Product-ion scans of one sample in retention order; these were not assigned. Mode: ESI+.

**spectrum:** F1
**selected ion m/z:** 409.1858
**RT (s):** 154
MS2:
- 409.1875/999
- 313.0859/166
- 392.1852/134
- 267.1462/122
- 217.0684/107
- 267.1024/104
- 319.0543/80
- 359.2527/77
- 407.1557/54

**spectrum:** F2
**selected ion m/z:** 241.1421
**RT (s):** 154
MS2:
- 241.1408/999
- 183.0956/182
- 191.9054/171
- 225.1291/157
- 219.0557/152
- 197.1165/118

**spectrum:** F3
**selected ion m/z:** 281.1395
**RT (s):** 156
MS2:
- 264.1816/999
- 139.0467/970
- 137.1264/898
- 121.0910/782
- 205.0852/782
- 121.0367/753
- 214.0181/695
- 193.1222/666
- 265.1828/362
- 233.1222/319

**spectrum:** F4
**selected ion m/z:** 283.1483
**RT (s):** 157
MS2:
- 283.1482/999
- 256.1483/186
- 169.0680/130
- 202.0060/130
- 266.1447/120
- 225.0438/102
- 201.9760/74

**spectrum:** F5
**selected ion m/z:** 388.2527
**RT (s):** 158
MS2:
- 371.2268/999
- 207.1351/797
- 133.0828/262
- 209.1469/223
- 225.1509/202
- 318.1447/196
- 372.2280/184
- 123.0794/170
- 366.9246/155
- 359.1539/152

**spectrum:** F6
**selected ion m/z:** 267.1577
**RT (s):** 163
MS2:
- 205.0389/999
- 201.1287/870
- 136.9328/854
- 240.9666/757
- 249.1482/741
- 249.1064/580
- 255.0224/290

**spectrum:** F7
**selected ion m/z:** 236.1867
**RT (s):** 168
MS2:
- 236.1855/999
- 86.0967/989
- 231.9357/806
- 87.0466/591
- 102.0531/510
- 204.0940/510
- 180.0786/183

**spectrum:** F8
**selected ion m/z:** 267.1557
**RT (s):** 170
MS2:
- 267.1591/999
- 249.1098/704
- 166.9961/178
- 250.1255/178
- 221.1157/127
- 219.1070/125
- 250.0999/123
- 249.1391/115
- 189.0997/113
- 234.0936/108

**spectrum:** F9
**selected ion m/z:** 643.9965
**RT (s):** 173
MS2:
- 283.1511/999
- 395.0503/611
- 299.1300/529
- 268.1222/470
- 445.1158/458
- 419.0369/447
- 363.9486/400
- 347.1435/153
- 415.0461/129

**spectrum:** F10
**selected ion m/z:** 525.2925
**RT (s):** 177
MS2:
- 525.2866/999
- 181.0504/253
- 219.1026/163
- 343.0932/129
- 319.0024/126
- 267.1609/112
- 125.0611/111
- 220.1023/97
- 151.0391/94
- 310.0976/94

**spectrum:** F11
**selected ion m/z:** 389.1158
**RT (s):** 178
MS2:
- 389.1197/999
- 339.1344/184
- 158.0749/157
- 279.1530/152
- 387.1936/152
- 201.0760/147
- 317.1032/134
- 181.0407/131
- 235.8806/131
- 266.0871/131

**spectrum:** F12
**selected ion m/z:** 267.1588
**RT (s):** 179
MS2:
- 267.1559/999
- 137.1321/184
- 190.1343/181
- 99.0429/158
- 250.0529/153
- 251.1828/148
- 250.1138/145
- 127.0747/143
- 249.1403/143
- 251.1142/112

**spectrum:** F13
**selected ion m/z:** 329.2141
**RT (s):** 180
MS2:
- 327.0910/999
- 148.0858/882
- 301.0989/754
- 123.0467/712
- 147.0457/691
- 311.1215/680
- 227.1109/648
- 155.1056/616
- 165.0720/616
- 311.2481/616

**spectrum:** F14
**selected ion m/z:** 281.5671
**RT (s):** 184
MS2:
- 181.0492/999
- 185.0938/279
- 237.0191/231
- 97.1037/203
- 278.0032/197
- 123.0383/187
- 201.0053/174
- 265.1405/168
- 263.1273/159
- 189.1046/152

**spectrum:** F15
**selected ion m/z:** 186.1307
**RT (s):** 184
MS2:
- 186.1308/999
- 163.1147/654
- 181.1246/290
- 181.9557/198
- 109.0652/194
- 138.0525/194

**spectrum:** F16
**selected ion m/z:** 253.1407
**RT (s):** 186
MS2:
- 253.1361/999
- 253.0657/135

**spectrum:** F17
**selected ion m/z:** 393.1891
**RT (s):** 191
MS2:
- 393.1931/999
- 306.9881/149
- 328.1293/145
- 265.1016/136
- 179.0101/125
- 260.9560/93
- 305.1349/91
- 279.9259/89
- 374.1867/89
- 263.0571/76

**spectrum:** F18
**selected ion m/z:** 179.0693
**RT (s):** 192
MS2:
- 179.0678/999
- 147.0458/88
- 95.9742/67

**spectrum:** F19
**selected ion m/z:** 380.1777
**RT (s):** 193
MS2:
- 248.1385/999
- 313.1959/194
- 362.2124/166
- 225.0728/140
- 281.1512/128
- 174.0654/109
- 303.9678/95
- 261.1132/92
- 265.1012/88
- 363.0974/83

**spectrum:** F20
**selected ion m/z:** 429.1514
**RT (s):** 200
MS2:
- 232.0730/999
- 210.0852/265
- 229.8755/260
- 312.2022/246
- 203.0912/218
- 189.0543/209
- 388.2008/190
- 383.1172/167
- 267.0927/163
- 377.2432/125

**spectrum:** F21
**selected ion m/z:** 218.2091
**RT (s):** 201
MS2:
- 218.2077/999
- 111.0421/207
- 102.0887/192
- 155.0658/177
- 177.0980/147

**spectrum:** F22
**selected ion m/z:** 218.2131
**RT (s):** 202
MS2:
- 218.2140/999
- 215.0063/245
- 97.0997/143
- 153.0875/132
- 183.0948/118

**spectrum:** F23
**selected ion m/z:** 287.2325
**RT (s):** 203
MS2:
- 184.1665/999
- 287.2284/667
- 253.1837/344
- 185.1684/336
- 180.0482/320
- 285.2751/303
- 252.1705/235
- 283.0918/235
- 253.0011/214
- 255.0940/214

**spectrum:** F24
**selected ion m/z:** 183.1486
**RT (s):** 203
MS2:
- 183.1472/999
- 156.1406/603
- 159.9687/270
- 155.0672/90
- 161.0975/77
- 157.1500/55
- 164.1629/34
- 125.0691/32

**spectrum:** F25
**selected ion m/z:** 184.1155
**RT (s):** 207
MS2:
- 184.1161/999
- 161.0999/864
- 159.9665/540
- 179.1086/536
- 113.0237/150
- 125.0817/146
- 95.0148/121
- 161.1357/121
- 157.1365/117
- 113.9646/115

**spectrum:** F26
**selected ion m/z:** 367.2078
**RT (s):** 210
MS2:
- 367.2128/999
- 365.2037/312
- 251.1527/166
- 348.1797/158
- 305.1752/151
- 87.0440/144
- 365.1425/144
- 319.1109/136
- 245.1355/127
- 309.1963/122

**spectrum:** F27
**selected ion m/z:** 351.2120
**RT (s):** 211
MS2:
- 351.2165/999
- 99.0470/122
- 336.2874/118
- 182.0517/90
- 235.0948/81
- 294.1824/72
- 84.9575/64
- 251.1271/64
- 215.0886/53
- 334.2138/51

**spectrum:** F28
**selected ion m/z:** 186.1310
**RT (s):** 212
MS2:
- 163.1155/999
- 181.1235/782
- 127.0938/391
- 145.1097/279
- 143.0778/248
- 170.0882/240
- 146.1019/201
- 157.0731/197
- 164.1135/194
- 163.1419/139

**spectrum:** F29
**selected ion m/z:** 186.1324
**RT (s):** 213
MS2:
- 163.1154/999
- 186.1317/372
- 127.0952/275
- 181.1279/204
- 139.0794/136
- 79.0209/125
- 130.1640/95
- 89.0442/81
- 123.1155/81
- 163.1484/81

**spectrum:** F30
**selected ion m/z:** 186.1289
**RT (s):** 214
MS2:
- 163.1129/999
- 186.1300/542
- 181.1239/305
- 145.1037/205
- 127.0931/130
- 177.0252/93
- 164.1202/79
- 168.1099/76
- 84.9592/66
- 93.0369/47

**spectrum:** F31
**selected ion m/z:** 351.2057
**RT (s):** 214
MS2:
- 335.1736/999
- 293.1340/863
- 235.0936/817
- 349.0985/772
- 105.0668/727
- 153.0863/681
- 209.1107/636
- 293.1663/636
- 277.1065/605
- 333.1809/575

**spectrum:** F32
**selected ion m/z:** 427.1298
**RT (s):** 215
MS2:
- 133.0432/999
- 100.0723/890
- 229.0759/890
- 271.1043/890
- 214.1294/843
- 254.0865/843
- 264.0903/812
- 393.2297/812
- 425.2490/780
- 139.0790/765

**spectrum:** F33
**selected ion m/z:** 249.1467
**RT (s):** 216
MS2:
- 249.1459/999
- 183.0381/189
- 212.8681/162
- 233.1045/141

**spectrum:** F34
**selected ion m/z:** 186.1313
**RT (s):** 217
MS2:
- 163.1164/999
- 181.1274/353
- 186.1308/308
- 95.0178/260
- 145.1026/121
- 97.9929/120
- 163.0905/88
- 164.1138/87
- 97.0309/73
- 111.0621/57

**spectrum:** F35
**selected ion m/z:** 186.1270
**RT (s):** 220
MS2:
- 163.1155/999
- 186.1290/793
- 181.1249/429
- 145.1051/316
- 127.0954/167
- 164.1166/139
- 182.1255/84
- 125.0305/71
- 167.1445/71
- 93.0369/53

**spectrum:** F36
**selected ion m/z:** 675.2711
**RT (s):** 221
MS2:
- 313.0913/999
- 151.0373/301
- 181.0513/275
- 314.0973/183
- 169.0511/145
- 152.0375/121
- 295.0831/102
- 277.1424/87
- 316.0898/85
- 434.0321/83

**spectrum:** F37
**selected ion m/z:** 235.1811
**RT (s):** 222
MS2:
- 235.1833/999
- 210.9526/197
- 155.9727/118
- 86.0974/111
- 206.9785/70

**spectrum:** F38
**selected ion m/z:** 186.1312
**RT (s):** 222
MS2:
- 186.1317/999
- 181.1299/459
- 163.1136/430
- 127.0973/235
- 165.1116/177
- 164.1093/164
- 99.0427/140
- 145.1080/123
- 97.0314/122
- 182.1314/113

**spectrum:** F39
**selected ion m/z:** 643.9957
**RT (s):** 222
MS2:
- 404.1109/999
- 249.1250/847
- 385.1517/784
- 375.1740/734
- 331.1128/670
- 225.0742/645
- 284.1123/632
- 269.0831/607
- 339.1676/607
- 164.9930/582

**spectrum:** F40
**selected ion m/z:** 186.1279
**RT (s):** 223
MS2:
- 163.1124/999
- 186.1289/415
- 181.1209/180
- 79.0219/119
- 145.1042/115
- 97.9689/85
- 99.0615/67
- 146.1035/67
- 128.0982/60
- 164.1122/52

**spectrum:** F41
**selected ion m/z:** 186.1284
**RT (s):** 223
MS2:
- 186.1300/999
- 163.1143/813
- 127.0939/195
- 181.1253/154
- 163.9384/126
- 145.1039/112
- 163.0011/106
- 89.0470/105
- 102.9737/101
- 167.1065/96

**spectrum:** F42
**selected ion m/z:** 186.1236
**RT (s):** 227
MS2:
- 163.1150/999
- 181.1269/206
- 164.1183/165
- 182.1283/154
- 141.0942/148
- 145.1047/131
- 163.9343/91
- 157.1361/79
- 146.1004/74
- 167.1043/25

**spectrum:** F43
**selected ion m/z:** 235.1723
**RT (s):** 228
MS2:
- 173.0605/999
- 217.9895/894
- 206.0823/881
- 230.0013/854
- 195.9356/749
- 99.9860/723
- 86.0945/684

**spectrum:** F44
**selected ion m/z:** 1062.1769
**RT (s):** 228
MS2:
- 644.0150/999
- 645.0148/422
- 271.1004/314
- 593.6270/298
- 441.1551/173
- 546.1036/171
- 404.1434/160
- 975.2497/160
- 305.0995/149
- 250.1209/144

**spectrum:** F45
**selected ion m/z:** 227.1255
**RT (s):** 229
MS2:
- 227.1278/999
- 185.0956/289
- 222.9387/175
- 186.9534/130
- 211.0991/109
- 215.0579/98
- 211.1770/72
- 210.1149/34

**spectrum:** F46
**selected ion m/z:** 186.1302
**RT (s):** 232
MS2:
- 163.1136/999
- 186.1296/915
- 181.1252/252
- 127.0930/250
- 145.1020/230
- 164.1213/111
- 182.1273/74
- 99.0584/41
- 183.1304/38
- 147.1111/36

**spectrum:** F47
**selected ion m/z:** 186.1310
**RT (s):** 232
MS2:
- 163.1134/999
- 186.1295/812
- 181.1258/155
- 164.1156/100
- 127.0920/97
- 78.0093/48
- 145.1058/44
- 135.9742/39
- 93.0373/37
- 89.0413/31

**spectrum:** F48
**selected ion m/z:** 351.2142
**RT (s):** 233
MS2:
- 351.2123/999
- 333.1991/208
- 221.0494/101
- 326.8744/90
- 266.0130/88
- 349.1679/86
- 209.1117/76
- 292.1677/74
- 307.1899/72
- 233.1088/70

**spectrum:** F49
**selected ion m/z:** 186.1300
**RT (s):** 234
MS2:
- 163.1143/999
- 186.1316/830
- 181.1259/297
- 164.1144/86
- 121.0656/44
- 143.0863/43
- 85.0625/38
- 183.1216/38
- 127.0892/37
- 182.0948/32

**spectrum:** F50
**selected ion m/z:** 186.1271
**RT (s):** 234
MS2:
- 163.1128/999
- 181.1234/412
- 164.1163/304
- 145.1054/183
- 93.0371/116
- 139.0756/112
- 168.1144/94
- 127.0926/89
- 169.0806/88
- 118.0794/61

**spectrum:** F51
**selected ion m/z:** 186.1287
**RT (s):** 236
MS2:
- 163.1138/999
- 186.1290/778
- 181.1261/356
- 164.1137/150
- 121.0663/101
- 145.1007/72
- 127.0965/60
- 89.0429/50
- 182.1343/49
- 181.9531/48

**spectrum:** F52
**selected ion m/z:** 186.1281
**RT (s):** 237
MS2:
- 163.1168/999
- 186.1307/980
- 181.1229/585
- 164.1155/225
- 127.0939/145
- 145.1067/99
- 165.1185/92
- 99.0625/71
- 93.0367/60
- 182.1210/45

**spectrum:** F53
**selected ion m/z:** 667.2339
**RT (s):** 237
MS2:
- 667.2281/999
- 622.0231/236
- 466.9626/194
- 258.9975/188
- 455.1298/171
- 243.0898/168
- 321.0949/168
- 591.0667/168
- 184.1088/160
- 187.0682/152

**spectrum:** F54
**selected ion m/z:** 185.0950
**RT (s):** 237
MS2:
- 163.1136/999
- 181.1276/275
- 145.1054/95
- 135.0874/56
- 149.0985/51
- 112.1171/50
- 164.1185/50
- 165.1225/50
- 128.0978/44
- 127.0956/43

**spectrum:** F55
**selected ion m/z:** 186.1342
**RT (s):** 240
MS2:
- 186.1303/999
- 163.1135/947
- 181.1250/370
- 145.1037/150
- 164.1165/99
- 143.0808/52
- 109.1042/48
- 93.0388/46
- 182.1291/43
- 177.0164/40

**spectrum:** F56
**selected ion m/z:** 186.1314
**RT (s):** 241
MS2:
- 163.1152/999
- 186.1292/749
- 181.1266/267
- 145.1030/257
- 127.0936/85
- 164.1160/82
- 77.0408/57
- 182.1226/55
- 147.0773/51
- 90.0427/49

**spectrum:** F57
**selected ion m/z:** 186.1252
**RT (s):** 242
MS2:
- 163.1141/999
- 181.1261/313
- 182.1287/184
- 164.1151/139
- 146.1010/108
- 116.0511/87
- 79.0213/76
- 145.1013/76
- 165.1101/73
- 97.0281/69

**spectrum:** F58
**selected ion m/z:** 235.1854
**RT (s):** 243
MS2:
- 161.0553/999
- 216.0538/829
- 123.0435/773
- 190.1529/773
- 217.1140/546

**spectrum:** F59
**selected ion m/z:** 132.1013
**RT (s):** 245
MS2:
- 132.1024/999
- 131.9704/307
- 131.0913/197
- 132.1559/48

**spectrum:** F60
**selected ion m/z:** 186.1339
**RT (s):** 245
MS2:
- 186.1308/999
- 163.1165/846
- 181.1236/530
- 127.0949/160
- 145.1013/111
- 146.1049/80
- 128.0973/75
- 164.1300/64
- 169.0761/47
- 180.1130/46

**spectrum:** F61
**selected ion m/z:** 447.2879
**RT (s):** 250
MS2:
- 447.2910/999
- 279.1188/340
- 364.0522/323
- 101.0597/319
- 243.0846/301
- 271.0764/284
- 324.9220/257
- 179.1063/240
- 179.0875/222
- 359.2472/209

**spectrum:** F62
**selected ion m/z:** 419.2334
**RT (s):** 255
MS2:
- 401.2172/999
- 213.1123/328
- 245.1375/292
- 402.2213/281
- 231.1213/229
- 417.1583/173
- 227.1284/134
- 402.1624/126
- 251.0889/121
- 362.1747/116

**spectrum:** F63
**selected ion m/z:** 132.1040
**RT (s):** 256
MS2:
- 132.1003/999
- 113.9637/128
- 86.0939/115
- 82.7220/33

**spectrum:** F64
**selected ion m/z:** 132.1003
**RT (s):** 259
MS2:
- 132.1017/999
- 86.0966/428

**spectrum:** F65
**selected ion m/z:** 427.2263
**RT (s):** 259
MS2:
- 425.2166/999
- 293.1776/633
- 261.1186/544
- 240.9891/534
- 405.0229/504
- 187.0656/485
- 321.1180/445
- 384.1946/405
- 99.0762/346
- 403.1992/336

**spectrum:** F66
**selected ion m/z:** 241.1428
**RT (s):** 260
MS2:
- 241.1392/999
- 237.0920/52

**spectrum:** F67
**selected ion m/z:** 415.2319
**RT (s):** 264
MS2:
- 181.0503/999
- 107.0883/822
- 274.1152/718
- 229.0497/676
- 165.0505/583
- 236.1356/572
- 285.1396/541
- 245.1286/479
- 413.2790/479
- 286.1810/448

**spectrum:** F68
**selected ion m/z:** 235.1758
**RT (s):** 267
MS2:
- 235.1782/999
- 127.0729/80
- 131.0685/80
- 227.0640/78
- 86.0904/72
- 217.1061/72

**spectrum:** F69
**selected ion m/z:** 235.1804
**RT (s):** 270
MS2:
- 235.1780/999
- 86.0960/256
- 175.0357/94
- 203.0189/79
- 217.0803/79
- 229.9946/52

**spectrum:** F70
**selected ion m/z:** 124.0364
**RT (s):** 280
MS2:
- 124.0378/999
- 84.9608/292

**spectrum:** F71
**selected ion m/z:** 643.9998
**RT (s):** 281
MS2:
- 644.0074/999
- 641.3292/197
- 196.0351/152
- 210.1555/150
- 325.1944/150
- 333.0225/147
- 125.0569/139
- 213.9894/139
- 623.8206/131
- 336.7888/126

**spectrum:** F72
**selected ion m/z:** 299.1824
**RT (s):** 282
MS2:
- 299.1841/999
- 229.0435/164
- 214.9619/151
- 107.0534/134
- 213.0803/134
- 175.1022/110
- 193.0832/101
- 229.1934/101
- 249.1411/88
- 257.2355/75

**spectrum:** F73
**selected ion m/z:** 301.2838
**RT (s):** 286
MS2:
- 240.2300/999
- 301.2875/573
- 241.2373/185
- 237.1803/139
- 183.1726/137
- 184.1738/129
- 283.2354/110
- 285.1631/103
- 285.2301/101
- 219.0849/91

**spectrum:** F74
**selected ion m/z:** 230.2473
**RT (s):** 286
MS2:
- 230.2500/999
- 141.0889/304
- 209.0327/239
- 212.2390/140

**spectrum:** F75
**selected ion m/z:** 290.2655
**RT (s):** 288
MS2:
- 290.2646/999
- 173.1138/149
- 287.1458/125
- 188.0213/114
- 242.2451/99
- 206.1306/95
- 288.2798/83
- 272.2518/57

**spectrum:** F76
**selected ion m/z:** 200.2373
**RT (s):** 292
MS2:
- 200.2374/999
- 158.9595/103

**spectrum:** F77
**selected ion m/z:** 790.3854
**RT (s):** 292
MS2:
- 409.1613/999
- 387.1807/956
- 105.0731/503
- 267.1267/450
- 389.1889/383
- 404.2050/270
- 121.0676/222
- 385.9572/198
- 627.3852/190
- 425.1432/185

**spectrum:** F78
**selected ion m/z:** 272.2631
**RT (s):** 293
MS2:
- 272.2590/999
- 255.2566/437
- 243.0926/217
- 196.9524/150
- 227.1480/147
- 189.1120/125
- 254.2487/118
- 199.0963/113
- 249.0405/109
- 239.0386/77

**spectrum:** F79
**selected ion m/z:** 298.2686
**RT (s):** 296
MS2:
- 280.2608/999
- 85.1025/234
- 279.1971/222
- 269.0068/203
- 240.0933/200
- 264.1559/182
- 133.0673/170
- 117.0899/167
- 217.0702/158
- 189.9628/149

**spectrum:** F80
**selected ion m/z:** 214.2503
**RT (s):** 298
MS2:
- 214.2496/999
- 162.0137/118
- 154.0931/97
- 123.0747/60
- 130.0777/23

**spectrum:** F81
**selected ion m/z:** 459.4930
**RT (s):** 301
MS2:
- 230.2480/999
- 459.4912/235
- 231.2487/174
- 441.2821/90
- 209.1445/85
- 211.0487/83
- 165.0918/81
- 239.0892/76
- 178.9991/72
- 374.1939/70

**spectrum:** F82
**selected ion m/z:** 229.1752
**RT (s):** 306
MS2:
- 168.1584/999
- 213.2407/666
- 211.1678/631
- 206.9336/597
- 212.2360/505
- 195.1360/471
- 190.1154/448

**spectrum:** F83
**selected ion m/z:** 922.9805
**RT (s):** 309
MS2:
- 789.9935/999
- 677.9751/692
- 246.9196/331
- 565.9598/286
- 453.9509/258
- 321.9324/249
- 433.9522/242
- 229.9218/238
- 678.9871/233
- 790.9880/224

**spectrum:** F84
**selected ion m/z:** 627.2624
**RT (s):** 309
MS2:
- 627.2705/999
- 227.0642/377
- 264.0750/278
- 99.0433/262
- 115.9592/226
- 233.1528/226
- 249.0698/226
- 455.2655/226
- 562.3942/222
- 457.1750/214

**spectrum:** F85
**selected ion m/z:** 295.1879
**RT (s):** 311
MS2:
- 295.1844/999
- 237.1845/340
- 239.1304/320
- 168.0400/305
- 193.1215/271
- 272.9992/266
- 251.0977/261
- 195.1379/251
- 222.1162/251
- 237.1133/251

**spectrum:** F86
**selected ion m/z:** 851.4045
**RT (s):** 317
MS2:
- 437.1902/999
- 807.9986/172
- 438.1960/153
- 439.1941/64
- 195.0881/52
- 808.9808/41
- 227.1234/34
- 769.0517/33
- 440.2728/33
- 543.9549/33

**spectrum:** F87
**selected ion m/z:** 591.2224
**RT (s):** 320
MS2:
- 247.0597/999
- 203.1072/699
- 137.0594/629
- 189.0840/498
- 327.1540/318
- 329.2717/296
- 270.1519/270
- 344.8710/251
- 265.1474/247
- 573.0471/247

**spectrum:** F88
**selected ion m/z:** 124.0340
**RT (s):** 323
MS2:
- 124.0364/999
- 124.0870/954
- 123.0563/460
- 123.0929/173

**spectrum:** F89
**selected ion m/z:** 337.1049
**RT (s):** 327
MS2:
- 192.9442/999
- 231.0577/895
- 238.0380/626
- 235.1221/611
- 297.1434/477

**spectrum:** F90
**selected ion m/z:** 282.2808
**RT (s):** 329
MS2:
- 109.1038/999
- 110.0739/682
- 272.8449/670
- 135.1192/609
- 247.0441/475
- 82.0243/414
- 265.0930/171

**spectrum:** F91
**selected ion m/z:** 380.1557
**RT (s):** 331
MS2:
- 380.1559/999
- 169.1168/866
- 229.0123/842
- 151.0983/722
- 353.1436/674
- 215.1343/638
- 342.2388/445

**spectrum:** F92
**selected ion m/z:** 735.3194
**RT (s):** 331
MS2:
- 379.1575/999
- 328.1913/278
- 382.1764/205
- 196.0598/185
- 380.1491/182
- 566.3121/182
- 323.1338/165
- 383.8469/162
- 377.2620/155
- 145.1019/149

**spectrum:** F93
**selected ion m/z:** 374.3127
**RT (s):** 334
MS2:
- 255.2315/999
- 256.2342/178
- 257.2428/55
- 171.1070/44
- 333.1370/41
- 98.9727/34
- 254.9465/28
- 95.0904/24

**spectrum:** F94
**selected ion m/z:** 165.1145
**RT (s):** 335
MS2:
- 165.1107/999
- 124.0862/983
- 143.9962/500
- 84.9562/361
- 126.8766/108

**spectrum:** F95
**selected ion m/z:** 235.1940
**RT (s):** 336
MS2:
- 161.0937/999
- 86.0974/817
- 129.1220/545
- 217.1087/479
- 175.9926/438
- 116.0918/421
- 172.9518/421
- 147.9524/413

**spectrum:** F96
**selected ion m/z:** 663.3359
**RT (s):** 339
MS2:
- 663.3315/999
- 309.1853/356
- 177.8773/256
- 419.2959/225
- 623.0659/222
- 622.0292/189
- 425.7041/183
- 245.2005/177
- 374.1445/171
- 660.3875/155

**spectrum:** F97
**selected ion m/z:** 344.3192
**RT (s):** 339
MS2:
- 255.2303/999
- 344.3195/856
- 256.2388/161
- 257.2361/39
- 282.2867/35
- 203.0367/31
- 327.2404/30
- 205.1915/27
- 263.2446/25
- 325.3080/22

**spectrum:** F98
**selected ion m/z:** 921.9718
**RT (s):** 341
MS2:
- 789.9938/999
- 677.9817/738
- 321.9298/733
- 565.9608/482
- 411.9360/239
- 229.9201/235
- 319.9305/223
- 791.0005/223
- 678.9805/218
- 433.9330/209

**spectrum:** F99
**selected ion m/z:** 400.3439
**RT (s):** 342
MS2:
- 281.2487/999
- 378.7004/538
- 296.3037/492
- 170.9932/484
- 287.0657/430
- 141.0916/407
- 296.2722/400
- 282.2402/330
- 374.8833/284
- 357.1533/254

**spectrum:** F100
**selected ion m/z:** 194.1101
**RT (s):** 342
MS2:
- 179.1297/999
- 135.0406/882
- 177.0120/675

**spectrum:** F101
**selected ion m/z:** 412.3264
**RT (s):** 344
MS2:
- 355.1526/999
- 196.0716/525
- 312.2815/457
- 297.2084/415
- 125.0271/406
- 220.1386/364
- 170.0512/347
- 386.9621/347
- 320.2560/330
- 227.0568/322

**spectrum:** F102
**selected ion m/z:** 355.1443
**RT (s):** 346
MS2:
- 355.1455/999
- 117.0733/557
- 331.2967/485
- 331.1934/449
- 273.1792/327
- 335.2608/226
- 313.2929/223
- 85.1025/198
- 329.2875/183
- 247.1554/172

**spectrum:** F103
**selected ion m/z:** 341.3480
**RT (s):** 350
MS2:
- 296.2963/999
- 341.3477/618
- 237.9874/180
- 322.3100/153
- 282.2867/150
- 192.0637/141
- 339.2697/138
- 333.1461/135
- 263.2025/111
- 326.0009/111

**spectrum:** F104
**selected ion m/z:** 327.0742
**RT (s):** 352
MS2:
- 327.0772/999
- 109.1008/300
- 267.2591/296
- 187.0780/212
- 215.0298/190
- 285.2768/190
- 303.2860/190
- 187.1318/169
- 325.2218/157
- 325.1917/131

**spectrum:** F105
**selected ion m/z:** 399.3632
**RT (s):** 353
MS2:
- 296.2948/999
- 399.3584/231
- 297.2981/144

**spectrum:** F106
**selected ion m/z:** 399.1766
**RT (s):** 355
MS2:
- 296.2938/999
- 399.1770/391
- 297.2949/166
- 380.2421/84
- 296.2548/82
- 353.9614/66
- 381.1753/63
- 381.3008/42
- 322.3257/40
- 313.8993/39

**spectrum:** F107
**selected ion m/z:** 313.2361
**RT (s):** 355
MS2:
- 313.2327/999
- 195.0968/218
- 302.2224/178
- 279.2323/147
- 109.1026/118
- 236.0046/114
- 231.9427/102
- 311.1562/95
- 271.1898/64
- 264.0295/43

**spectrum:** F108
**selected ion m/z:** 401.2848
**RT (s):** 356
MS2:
- 401.2841/999
- 297.2952/305
- 296.2899/299
- 399.2412/135
- 399.1898/109
- 227.1234/104
- 155.1084/85
- 376.4659/83
- 300.9411/77
- 399.3543/74

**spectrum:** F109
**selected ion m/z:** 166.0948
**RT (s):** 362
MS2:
- 166.0975/999
- 124.0867/232
- 125.0679/147
- 111.0807/114
- 125.0927/112
- 149.0718/110
- 162.0008/56

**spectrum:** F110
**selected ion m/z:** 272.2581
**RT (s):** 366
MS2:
- 230.1486/999
- 270.3147/999
- 218.2071/791
- 239.1251/500
- 213.2079/489
- 255.1676/416
- 229.0742/385
- 211.2079/291

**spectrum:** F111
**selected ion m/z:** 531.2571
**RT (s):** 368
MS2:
- 531.2532/999
- 103.0746/228
- 197.0803/187
- 528.3519/187
- 404.2575/146
- 250.1915/129
- 285.1322/123
- 417.2223/114
- 440.7970/111
- 453.2024/108

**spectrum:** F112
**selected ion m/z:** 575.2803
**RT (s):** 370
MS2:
- 575.2802/999
- 455.3398/150
- 125.0949/112
- 211.1238/109
- 205.0853/105
- 331.8680/95
- 133.0849/92
- 221.0802/87
- 188.0870/80
- 161.1379/74

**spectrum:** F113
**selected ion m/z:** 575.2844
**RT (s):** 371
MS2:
- 575.2762/999
- 89.0585/151
- 455.3296/140
- 556.1241/128
- 495.3912/126
- 189.1659/124
- 534.2017/124
- 137.0983/103
- 201.1473/103
- 393.2103/101

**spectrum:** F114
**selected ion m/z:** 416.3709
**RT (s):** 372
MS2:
- 416.3683/999
- 297.2756/663
- 298.2762/576
- 175.0925/191
- 115.0830/182
- 352.9782/165
- 381.2800/159
- 211.0939/148
- 132.1030/130
- 246.8861/122

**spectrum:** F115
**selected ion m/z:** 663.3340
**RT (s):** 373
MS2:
- 663.3317/999
- 543.3889/270
- 181.0647/68
- 184.0738/67
- 117.0894/64
- 191.2355/60
- 331.1934/60
- 151.1115/58
- 426.2614/57
- 261.2196/54

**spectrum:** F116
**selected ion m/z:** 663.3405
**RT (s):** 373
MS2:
- 663.3364/999
- 543.3842/188
- 661.4529/97
- 191.1432/81
- 544.3877/81
- 113.1348/78
- 661.3381/76
- 123.0407/75
- 471.4056/74
- 621.3907/74

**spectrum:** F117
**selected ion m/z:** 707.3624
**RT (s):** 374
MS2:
- 707.3719/999
- 587.4071/187
- 425.1714/146
- 231.2092/132
- 155.0814/127
- 608.4060/108
- 414.1992/106
- 248.0983/96
- 407.2602/96
- 690.4546/96

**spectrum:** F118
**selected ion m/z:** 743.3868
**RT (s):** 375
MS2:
- 483.3666/999
- 484.3828/360
- 485.3863/196
- 649.4549/180
- 171.1139/152
- 741.3568/144
- 227.1335/142
- 245.1494/126
- 255.0267/124
- 125.0988/114

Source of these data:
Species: Homo sapiens
Acquired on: maXis
Preparation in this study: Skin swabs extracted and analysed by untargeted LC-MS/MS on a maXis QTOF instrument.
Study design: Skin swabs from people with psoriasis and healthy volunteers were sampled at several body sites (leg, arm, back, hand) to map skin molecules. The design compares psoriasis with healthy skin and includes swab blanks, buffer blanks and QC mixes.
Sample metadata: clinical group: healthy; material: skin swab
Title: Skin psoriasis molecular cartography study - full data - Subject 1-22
